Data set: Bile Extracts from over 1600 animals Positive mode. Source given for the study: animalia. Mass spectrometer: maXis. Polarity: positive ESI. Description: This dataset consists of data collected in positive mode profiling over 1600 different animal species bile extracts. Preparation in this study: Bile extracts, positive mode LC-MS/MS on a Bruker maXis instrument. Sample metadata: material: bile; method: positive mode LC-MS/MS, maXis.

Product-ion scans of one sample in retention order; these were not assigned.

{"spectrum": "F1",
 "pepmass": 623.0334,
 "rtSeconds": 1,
 "mz_array": [125.9920,269.9361,289.9438,290.9261,291.9399,309.9521,329.9569,331.9514,351.9649,353.9520,354.9414,393.9713,395.9632,411.9771,413.9759,414.9661,415.9736,416.9596,455.9880,457.9857,475.9960,477.9908,478.9850,540.0053,541.0114,558.0135,559.0141,623.0345],
 "intensity_array": [5,4,7,4,5,4,5,10,12,5,4,24,5,4,17,3,16,3,19,7,23,41,5,100,13,33,4,99]}

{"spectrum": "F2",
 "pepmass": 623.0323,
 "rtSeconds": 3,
 "mz_array": [269.9386,287.9456,289.9413,291.9383,311.9510,329.9572,331.9555,349.9622,351.9594,352.9417,353.9514,373.9635,393.9718,395.9663,413.9777,415.9708,455.9874,457.9825,475.9926,477.9890,478.9814,540.0054,541.0104,558.0171,559.0145,623.0309],
 "intensity_array": [4,4,7,4,4,4,12,3,8,4,5,5,26,5,15,18,19,6,22,38,5,100,14,32,4,90]}

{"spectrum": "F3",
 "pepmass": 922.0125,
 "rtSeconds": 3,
 "mz_array": [301.2018,922.0087],
 "intensity_array": [5,100]}

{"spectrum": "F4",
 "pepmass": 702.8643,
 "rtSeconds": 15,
 "mz_array": [96.9189,98.9069,98.9193,138.8923,158.9650,196.8649,198.8614,206.8935,208.8917,216.9246,218.9198,221.0241,226.9538,232.8983,234.8970,254.8204,256.8212,258.8185,260.8046,264.8522,266.8516,274.7921,274.8875,314.7799,324.8048,343.8618,374.7370,382.7673,384.7680,390.7977,392.7933,440.7365,448.7522,452.7610,586.7377,643.9913],
 "intensity_array": [13,9,8,7,15,23,9,43,33,100,25,18,27,9,10,35,46,17,8,22,30,7,8,8,9,8,10,14,14,11,17,8,13,11,13,9]}

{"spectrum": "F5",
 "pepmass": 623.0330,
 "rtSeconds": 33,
 "mz_array": [204.9740,245.9339,269.9293,287.9497,288.9408,289.9395,290.9307,291.9353,309.9571,311.9515,329.9598,331.9475,332.9380,349.9619,351.9172,351.9687,352.9436,353.9556,371.9731,391.9814,393.9729,395.9655,413.9693,415.9740,455.9904,457.9756,475.9929,477.8905,477.9912,478.9889,539.8550,540.0068,541.0071,558.0186,559.0281,623.0325],
 "intensity_array": [3,5,5,6,4,8,5,7,4,6,5,11,4,5,4,6,4,9,4,5,26,4,11,14,16,7,23,4,40,6,5,100,13,33,7,82]}

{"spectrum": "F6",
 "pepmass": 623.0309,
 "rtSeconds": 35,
 "mz_array": [125.9866,204.9721,208.9623,269.9328,274.9300,287.9493,289.9382,291.9416,311.9417,329.9547,331.9521,333.9448,351.9627,352.9495,353.9518,391.9702,393.9683,395.9614,413.9761,414.9614,415.9716,455.9846,457.9862,475.9466,475.9909,476.9964,477.9847,478.9760,493.9990,496.0063,540.0051,540.9307,541.0093,558.0079,559.0153,623.0315],
 "intensity_array": [6,4,4,5,6,7,8,5,4,4,13,5,9,4,4,5,26,4,14,5,19,16,7,7,28,4,39,4,4,4,100,4,11,35,4,93]}

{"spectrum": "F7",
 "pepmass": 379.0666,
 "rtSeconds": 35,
 "mz_array": [114.0462,138.0539,145.0511,146.0570,147.0580,164.0663,169.9908,173.1299,177.0176,196.0323,201.0739,250.0033,263.0528,269.0625,283.0797,284.0855,285.0902,286.0941,299.1084,300.1169,342.0249],
 "intensity_array": [5,5,10,13,6,4,5,4,4,5,4,5,5,8,6,100,16,13,19,4,5]}

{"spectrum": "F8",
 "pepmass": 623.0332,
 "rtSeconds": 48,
 "mz_array": [287.9401,289.9427,291.9388,292.9257,329.9569,331.9531,333.9482,349.9616,351.9583,352.9507,353.9536,373.9655,393.9705,395.9620,413.9787,415.9729,416.9596,455.9890,457.9794,475.9939,477.9893,478.9792,540.0063,541.0116,558.0169,559.0196,623.0333],
 "intensity_array": [4,6,4,3,4,11,4,3,9,4,6,4,25,4,13,16,3,23,6,20,31,5,95,10,32,5,100]}

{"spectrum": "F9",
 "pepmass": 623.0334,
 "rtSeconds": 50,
 "mz_array": [125.9915,204.9730,245.9352,269.9414,274.9345,287.9462,289.9445,290.9258,291.9431,292.9254,311.9456,329.9573,331.9535,333.9496,351.9592,353.9595,373.9573,393.9663,395.9665,413.9730,415.9709,416.9585,455.9898,457.9872,475.9944,476.9964,477.9910,478.9820,496.0023,540.0063,541.0037,558.0131,559.0234,623.0311],
 "intensity_array": [4,6,4,4,3,5,9,4,4,4,4,3,14,5,8,5,5,25,6,14,17,5,22,9,25,5,49,5,4,99,14,33,4,100]}

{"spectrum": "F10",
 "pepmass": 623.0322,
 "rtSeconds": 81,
 "mz_array": [287.9488,289.9417,290.9234,291.9414,309.9558,329.9576,331.9532,333.9518,351.9616,353.9514,373.9555,391.9805,393.9675,395.9644,413.9790,414.9706,415.9689,416.9603,455.9874,457.9872,475.9950,477.9911,478.9935,495.9989,540.0076,541.0130,558.0162,559.0068,623.0324],
 "intensity_array": [4,6,5,4,4,4,14,5,10,5,4,3,18,4,12,4,13,3,19,4,23,39,6,4,100,13,33,4,94]}

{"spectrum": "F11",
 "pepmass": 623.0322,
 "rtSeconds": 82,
 "mz_array": [125.9888,247.9271,269.9346,287.9487,289.9434,290.9274,291.9384,309.9480,329.9583,331.9539,333.9506,349.9626,351.9586,352.9434,353.9524,354.9428,373.9683,393.9696,413.9753,415.9716,455.9883,457.9837,475.9380,475.9941,477.9887,478.9886,540.0040,541.0109,558.0163,559.0262,623.0319],
 "intensity_array": [4,3,3,5,6,5,4,4,4,14,5,5,10,3,5,4,8,27,14,14,25,7,5,22,41,5,100,15,33,4,93]}

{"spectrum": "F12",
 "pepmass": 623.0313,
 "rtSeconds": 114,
 "mz_array": [125.9905,287.9500,289.9411,290.9305,291.9431,309.9544,311.9496,329.9548,331.9521,333.9529,351.9611,352.9465,353.9600,371.9644,373.9619,393.9673,395.9685,413.9778,415.9714,416.9554,455.9865,457.9817,475.9901,477.9865,478.9865,540.0058,541.0125,558.0165,559.0162,623.0308],
 "intensity_array": [3,5,5,4,4,4,4,4,11,5,9,4,4,3,3,19,5,14,16,3,19,7,19,35,4,96,12,29,5,100]}
